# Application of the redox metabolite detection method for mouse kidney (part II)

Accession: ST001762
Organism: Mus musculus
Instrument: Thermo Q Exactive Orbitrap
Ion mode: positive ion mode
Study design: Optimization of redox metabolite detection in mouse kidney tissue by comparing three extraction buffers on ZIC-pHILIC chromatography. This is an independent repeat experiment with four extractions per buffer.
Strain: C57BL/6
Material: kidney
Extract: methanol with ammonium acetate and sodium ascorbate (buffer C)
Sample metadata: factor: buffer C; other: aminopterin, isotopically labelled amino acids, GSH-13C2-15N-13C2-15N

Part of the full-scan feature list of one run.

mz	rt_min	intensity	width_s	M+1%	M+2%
74.096	6.13	4.8e6	16	-	-
118.092	6.18	3.8e6	25	-	-
152.054	6.18	1.1e6	16	-	-
118.083	6.21	7.4e6	9	-	-
150.058	6.26	2.7e7	15	5	-
133.032	6.26	3.0e6	16	-	-
473.178	6.26	2.6e6	18	25	-
156.072	6.26	2.4e6	16	-	-
173.056	6.26	1.2e6	21	-	-
248.149	6.28	2.0e7	19	12	-
205.097	6.28	1.3e7	18	13	-
188.070	6.28	6.9e6	18	13	-
74.096	6.28	6.0e6	25	-	-
189.087	6.31	7.5e6	13	8	-
192.050	6.31	2.2e6	41	-	-
309.075	6.31	1.8e6	15	12	-
211.069	6.31	1.3e6	12	-	-
119.083	6.33	1.5e6	10	-	-
203.103	6.35	4.4e6	18	10	-
393.169	6.35	2.0e6	15	18	-
102.055	6.35	1.2e6	27	-	-
179.048	6.38	4.2e6	21	5	-
144.982	6.38	1.3e6	93	-	-
339.059	6.45	1.5e6	16	13	-
138.055	6.48	3.8e7	21	7	-
119.016	6.50	1.2e6	16	-	-
204.087	6.60	5.3e6	24	8	-
187.037	6.60	5.0e6	16	5	2
157.061	6.60	4.0e6	16	9	-
222.097	6.60	3.2e6	22	8	-
113.000	6.60	2.4e6	15	-	-
244.079	6.60	1.9e6	33	10	-
244.092	6.60	1.7e6	19	10	-
209.018	6.60	1.6e6	16	-	-
186.076	6.60	1.4e6	28	8	-
232.094	6.60	1.4e6	13	7	-
267.155	6.60	1.2e6	22	11	-
295.129	6.73	1.5e6	18	15	-
191.103	6.73	1.3e6	21	9	-
261.144	6.78	4.1e6	16	13	2
263.069	6.80	3.5e6	16	10	5
170.092	6.82	2.7e7	6	-	-
194.048	6.82	5.6e6	31	7	5
251.069	6.82	2.2e6	22	9	-
153.041	6.82	1.2e6	18	5	-
148.097	6.85	1.7e6	19	7	-
301.150	6.85	1.5e6	15	10	-
104.071	6.87	5.1e6	21	5	-
155.010	6.92	3.6e6	10	-	-
72.081	6.97	1.9e6	9	-	-
155.010	7.00	4.1e6	9	3	-
170.092	7.02	1.1e8	10	8	-
130.086	7.02	5.2e6	21	7	-
124.087	7.02	4.6e6	21	6	-
137.046	7.02	2.3e6	19	-	-
257.074	7.02	1.3e6	21	-	-
177.087	7.05	1.2e6	18	8	-
170.092	7.10	9.8e7	9	-	-
120.065	7.10	1.5e7	24	-	-
304.175	7.10	3.9e6	18	14	4
171.090	7.10	1.1e6	21	-	-
284.099	7.20	9.2e6	21	10	1
74.096	7.20	5.9e6	83	-	-
152.057	7.20	3.2e6	46	5	-
306.081	7.20	2.1e6	19	10	-
174.040	7.20	1.8e6	86	7	-
244.094	7.22	8.4e6	16	7	-
786.165	7.27	5.9e6	18	33	9
130.086	7.27	1.7e6	13	-	-
263.076	7.27	1.4e6	27	13	-
70.065	7.32	1.8e6	9	-	-
190.035	7.34	1.2e6	25	9	-
394.164	7.37	5.6e6	16	17	4
225.072	7.37	2.6e6	24	7	-
230.027	7.37	1.1e6	31	7	-
208.045	7.39	1.2e6	27	-	-
253.103	7.39	1.2e6	28	10	-
416.146	7.39	1.1e6	15	14	-
116.071	7.44	1.2e8	18	0	-
122.084	7.44	8.7e6	18	-	-
117.074	7.44	7.2e6	19	3	-
133.061	7.44	2.4e6	12	4	-
70.065	7.44	2.3e6	12	5	-
115.050	7.49	1.3e6	19	7	-
160.097	7.52	3.2e6	18	8	-
198.089	7.52	1.9e6	16	6	-
182.081	7.54	2.3e7	19	10	1
189.123	7.54	4.2e6	16	7	-
165.055	7.54	3.4e6	19	10	-
136.076	7.54	2.3e6	19	9	-
192.108	7.54	2.0e6	19	-	-
236.014	7.54	1.7e6	27	7	-
285.083	7.54	1.5e6	18	12	-
146.081	7.59	2.4e6	7	-	-
163.053	7.59	2.1e6	59	-	-
234.043	7.59	2.1e6	50	-	-
162.112	7.64	1.0e7	4	-	-
174.033	7.66	1.7e6	25	-	-
275.160	7.66	1.5e6	18	15	-
274.103	7.69	1.2e6	19	13	-
143.081	7.74	5.9e6	18	7	-
146.081	7.74	3.7e6	12	7	-
255.134	7.74	1.3e6	15	11	-
161.092	7.76	4.3e6	15	-	-
279.101	7.76	1.7e6	15	13	6
252.053	7.79	1.2e6	24	9	-
229.154	7.81	1.2e6	16	-	-
371.113	7.86	2.0e7	16	14	3
162.105	7.86	6.7e6	7	-	-
290.159	7.86	5.7e6	15	15	-
304.139	7.86	3.9e6	15	14	-
162.103	7.86	2.2e6	9	-	-
249.108	7.89	2.6e6	15	12	-
162.169	7.89	1.4e6	19	-	-
162.100	7.89	1.1e6	13	-	-
162.112	7.96	9.9e8	19	8	1
163.109	7.96	3.5e6	19	-	-
203.066	7.96	2.0e6	18	-	-
160.133	8.03	1.2e8	18	8	-
129.066	8.03	3.1e6	13	6	-
122.027	8.03	2.8e6	9	5	6
146.117	8.06	2.3e7	16	7	-
198.089	8.06	1.7e6	16	-	-
137.046	8.06	1.2e6	9	-	-
385.129	8.08	3.6e7	16	15	4
175.108	8.08	1.6e7	16	7	-
144.102	8.08	1.3e6	13	-	-
166.053	8.08	1.2e6	18	-	-
247.128	8.11	1.5e6	16	-	-
122.027	8.13	3.5e6	6	-	-
261.144	8.13	2.2e6	16	14	-
202.034	8.13	1.4e6	18	7	-
270.064	8.13	1.2e6	22	-	-
247.057	8.16	4.1e6	15	7	-
343.161	8.16	1.2e6	16	18	-
365.174	8.18	2.7e6	13	14	-
192.050	8.23	1.0e7	22	6	1
212.095	8.23	5.7e6	46	-	-
259.092	8.23	5.2e6	15	11	-
314.182	8.23	3.6e6	15	14	-
104.071	8.23	2.2e6	46	-	-
574.095	8.25	6.2e6	13	20	5
276.144	8.30	6.8e6	15	13	1
118.086	8.35	8.7e6	18	6	-
205.068	8.38	4.9e6	19	6	1
291.155	8.38	1.3e6	15	13	-
262.128	8.40	1.9e6	13	13	-
241.129	8.50	1.3e7	15	11	1
248.113	8.50	2.8e6	13	10	-
200.103	8.53	2.1e6	16	9	-
176.128	8.55	1.2e6	16	9	-
174.087	8.55	1.2e6	19	8	-
286.139	8.58	4.7e6	19	14	1
205.118	8.58	2.0e6	16	9	-
203.052	8.58	1.8e6	16	8	-
232.043	8.58	1.4e6	27	7	-
203.066	8.58	1.1e6	19	8	-
214.032	8.58	1.1e6	22	8	-
191.103	8.65	4.9e6	15	8	-
219.097	8.65	1.7e6	16	-	-
229.118	8.65	1.4e6	68	12	-
351.158	8.70	3.6e6	15	17	-
156.077	8.72	7.4e7	9	7	-
441.163	8.72	5.6e7	13	19	3
120.065	8.72	1.5e7	13	5	1
165.087	8.72	4.3e6	16	-	-
90.055	8.75	4.7e6	4	-	-
666.132	8.75	2.3e6	15	31	6
102.055	8.75	1.3e6	15	-	-
110.071	8.77	2.2e6	12	-	-
132.066	8.80	7.4e6	19	5	-
132.071	8.82	4.1e6	10	-	-
306.154	8.82	2.0e6	13	-	-
336.087	8.85	4.1e6	15	-	-
132.081	8.85	2.7e6	23	-	-
263.146	8.85	2.6e6	15	-	-
361.087	8.85	1.2e6	15	-	-
132.117	8.85	1.1e6	20	-	-
362.083	8.87	4.5e6	13	-	-
132.082	8.87	4.4e6	20	-	-
537.195	8.87	1.5e6	9	-	-
284.106	8.90	5.2e6	16	-	-
487.198	8.90	3.1e6	17	-	-
361.165	8.90	1.3e6	17	-	-
132.077	8.92	5.5e8	22	0	-
90.055	8.92	2.7e7	19	-	-
133.080	8.92	2.2e7	20	2	-
262.102	8.92	4.2e6	13	31	-
114.066	8.92	3.0e6	17	-	-
768.122	8.92	1.8e6	15	-	-
283.109	8.92	1.5e6	13	-	-
278.032	8.92	1.3e6	20	-	-
515.213	8.94	3.4e7	13	20	4
133.074	8.94	5.9e6	19	-	-
258.083	8.94	2.8e6	20	-	-
98.984	8.94	1.7e6	13	-	-
389.179	8.97	2.4e7	14	13	-
442.128	8.97	5.0e6	22	-	-
257.996	8.97	3.9e6	12	-	-
258.132	8.97	3.7e6	20	-	-
247.129	8.97	2.0e6	16	-	-
258.148	8.97	1.8e6	20	-	-
441.131	8.97	1.5e6	22	-	-
125.000	8.99	6.7e6	22	-	-
258.128	8.99	5.7e6	20	-	-
261.605	8.99	1.3e6	17	-	-
104.107	9.02	9.7e6	20	8	-
259.107	9.02	9.1e6	19	-	-
71.073	9.02	1.9e6	17	-	-
86.096	9.02	1.6e6	14	-	-
186.106	9.02	1.4e6	25	-	-
258.110	9.04	3.0e9	20	9	1
184.073	9.04	4.2e6	20	-	-
605.173	9.06	4.5e6	16	24	-
215.070	9.06	1.6e6	16	-	-
130.050	9.11	1.6e7	4	-	-
258.136	9.11	2.0e6	20	-	-
127.021	9.14	1.8e6	16	-	-
126.022	9.16	3.0e8	16	2	4
348.070	9.16	2.1e8	14	10	2
162.112	9.16	1.0e8	7	-	-
251.036	9.16	4.5e7	10	3	9
230.095	9.16	4.0e7	26	10	5
280.092	9.16	2.4e7	6	-	-
177.039	9.16	1.1e7	20	7	-
148.004	9.16	8.6e6	6	-	-
501.066	9.16	7.2e6	9	15	24
376.051	9.16	5.4e6	7	-	-
143.048	9.16	4.4e6	16	-	-
258.222	9.16	4.3e6	13	-	-
398.033	9.16	4.1e6	6	-	-
136.062	9.16	3.9e6	16	-	-
598.100	9.16	3.7e6	9	-	-
129.066	9.16	3.4e6	17	-	-
723.115	9.16	3.1e6	7	-	-
296.066	9.16	3.0e6	14	-	-
695.133	9.16	2.9e6	14	27	-
370.052	9.16	2.9e6	6	-	-
108.011	9.16	2.8e6	6	-	-
523.048	9.16	2.8e6	6	-	-
98.984	9.16	2.5e6	13	-	-
170.092	9.16	2.4e6	6	-	-
626.081	9.16	2.3e6	9	-	-
773.077	9.16	2.2e6	6	-	-
258.157	9.16	2.0e6	19	-	-
495.067	9.16	1.9e6	4	-	-
120.065	9.16	1.7e6	6	-	-
273.018	9.16	1.7e6	7	-	-
304.150	9.16	1.5e6	20	-	-
848.129	9.16	1.4e6	6	-	-
202.180	9.16	1.3e6	6	-	-
97.028	9.16	1.2e6	7	-	-
751.095	9.16	1.1e6	10	-	-
141.018	9.19	2.0e6	20	-	-
194.066	9.19	1.8e6	14	-	-
170.058	9.21	1.8e6	13	-	-
229.118	9.23	2.7e6	15	-	-
73.789	9.23	1.1e6	6	-	-
110.027	9.26	5.3e6	16	-	-
84.044	9.26	5.3e6	10	5	-
73.789	9.26	1.8e6	13	-	-
520.084	9.26	1.1e6	7	51	-
147.076	9.28	2.4e8	15	0	1
130.050	9.28	1.1e8	16	5	-
664.116	9.28	6.5e7	13	26	7
148.080	9.28	1.4e7	15	2	-
123.055	9.28	6.4e6	9	8	-
148.073	9.28	2.1e6	13	-	-
542.068	9.28	1.9e6	15	21	-
789.131	9.28	1.9e6	10	29	-
101.071	9.28	1.3e6	13	-	-
332.561	9.33	4.3e7	13	24	-
251.069	9.33	4.3e6	16	9	6
146.092	9.33	1.9e6	16	-	-
147.070	9.33	1.5e6	9	-	-
133.061	9.35	3.0e6	13	5	-
174.040	9.35	1.3e6	28	-	-
261.144	9.38	1.7e6	15	11	-
189.123	9.38	1.2e6	16	-	-
190.118	9.40	2.3e6	13	7	-
337.079	9.40	2.0e6	15	-	-
233.113	9.45	4.5e6	12	11	-
360.141	9.48	2.2e6	13	15	-
90.055	9.50	3.2e6	16	3	-
269.113	9.50	1.7e6	12	15	-
249.108	9.50	1.7e6	19	11	-
76.039	9.50	1.1e6	4	-	-
308.091	9.55	7.4e7	13	10	4
330.073	9.55	1.1e7	13	11	4
219.097	9.55	2.9e6	15	8	-
263.123	9.55	1.5e6	18	11	-
74.096	9.58	7.0e6	103	-	-
156.077	9.58	5.0e6	27	7	-
102.055	9.58	2.3e6	6	-	-
346.047	9.58	2.1e6	12	12	8
298.176	9.58	1.5e6	22	16	-
428.079	9.58	1.2e6	22	15	10
384.115	9.58	1.1e6	13	16	-
104.071	9.60	8.5e6	15	4	-
323.145	9.60	2.9e6	15	15	-
148.054	9.60	1.3e6	13	-	-
148.068	9.63	1.5e6	13	-	-
227.114	9.65	6.8e6	13	10	-
212.095	9.65	6.2e6	131	8	5
332.145	9.65	3.4e6	12	14	-
703.575	9.65	1.6e6	97	48	14
148.060	9.67	2.8e8	15	6	1
149.057	9.67	1.1e6	16	-	-
76.039	9.72	7.1e6	13	3	-
84.044	9.72	5.5e6	15	5	-
238.045	9.72	4.6e6	15	5	-
102.055	9.72	4.3e6	12	-	-
371.058	9.72	3.7e6	15	14	10
309.129	9.72	2.9e6	15	12	-
106.050	9.72	2.7e6	16	-	-
148.054	9.72	2.0e6	15	-	-
425.044	9.72	2.0e6	16	-	-
148.055	9.72	1.7e6	12	-	-
453.101	9.72	1.4e6	12	15	-
118.061	9.75	7.2e7	19	0	-
216.063	9.75	5.2e7	16	6	1
431.119	9.75	3.9e6	13	12	-
198.053	9.75	2.7e6	16	-	-
119.064	9.75	2.3e6	19	-	-
421.111	9.80	1.1e6	12	-	-
399.144	9.82	2.1e7	16	18	3
399.129	9.82	1.0e7	10	12	6
301.127	9.82	6.1e6	10	10	-
184.082	9.82	3.3e6	16	-	-
367.139	9.85	2.9e7	9	11	2
262.050	9.85	1.3e7	18	3	4
560.079	9.85	6.4e6	15	16	-
206.055	9.85	2.8e6	16	-	-
185.070	9.85	2.0e6	13	-	-
427.106	9.85	1.3e6	9	15	-
184.073	9.87	6.1e8	16	5	1
134.045	9.87	1.8e7	13	5	2
116.034	9.87	1.8e6	13	-	-
125.000	9.87	1.5e6	15	-	-
88.039	9.87	1.4e6	13	-	-
162.076	9.89	2.1e6	17	-	-
184.084	9.92	2.5e6	17	-	-
378.069	9.92	1.6e6	11	8	-
184.086	9.92	1.1e6	12	-	-
306.058	9.94	2.2e6	10	12	-
98.984	9.94	1.8e6	15	-	-
139.123	9.94	1.1e6	132	10	-
173.021	9.97	1.6e7	11	3	2
176.103	9.97	6.5e6	16	6	-
166.071	9.97	3.3e6	7	-	-
159.076	9.97	2.8e6	16	-	-
333.140	9.97	2.2e6	10	16	-
195.003	9.97	1.8e6	14	-	-
259.140	9.97	1.2e6	20	13	-
428.037	10.03	1.0e7	13	11	-
74.096	10.06	6.5e6	146	-	-
335.064	10.06	2.9e6	14	14	-
250.092	10.06	2.4e6	16	14	-
178.071	10.06	1.7e6	14	-	-
275.052	10.06	1.2e6	14	9	-
166.071	10.10	1.1e7	9	-	-
325.043	10.10	4.4e6	15	10	-
300.084	10.14	3.6e6	13	10	-
315.058	10.14	2.1e6	13	9	-
204.086	10.14	2.0e6	15	-	-
245.113	10.14	1.4e6	15	14	-
270.100	10.14	1.3e6	15	-	-
276.119	10.17	3.8e7	15	11	1
205.082	10.17	2.2e7	13	7	1
489.115	10.17	2.1e7	13	15	3
298.052	10.17	1.1e7	17	7	9
608.089	10.17	6.5e6	15	19	-
272.160	10.17	2.0e6	17	14	-
245.060	10.17	1.6e6	13	17	-
166.071	10.21	1.3e7	11	5	1
273.119	10.21	1.5e6	15	10	-
353.112	10.24	2.2e6	13	12	4
319.124	10.24	2.0e6	13	14	-
176.066	10.24	1.7e6	15	-	-
256.094	10.28	1.5e6	35	-	-
255.064	10.28	1.5e6	13	6	-
191.066	10.28	1.4e6	22	7	-
244.092	10.28	1.3e6	15	10	-
341.107	10.28	1.2e6	15	11	-
137.046	10.32	3.5e6	9	-	-
261.144	10.32	2.0e6	13	10	-
349.054	10.39	2.4e7	15	11	2
241.031	10.39	1.8e7	13	6	8
371.036	10.39	2.5e6	13	11	-
263.013	10.39	1.5e6	11	-	-
233.149	10.39	1.3e6	15	11	-
697.102	10.39	1.3e6	11	24	-
300.191	10.39	1.3e6	13	14	-
285.155	10.39	1.2e6	13	15	-
283.140	10.39	1.1e6	11	10	-
234.108	10.43	1.0e7	22	8	1
431.166	10.43	1.7e6	11	19	-
235.092	10.43	1.7e6	13	9	-
277.139	10.43	1.7e6	11	12	-
289.150	10.43	1.3e6	13	16	15
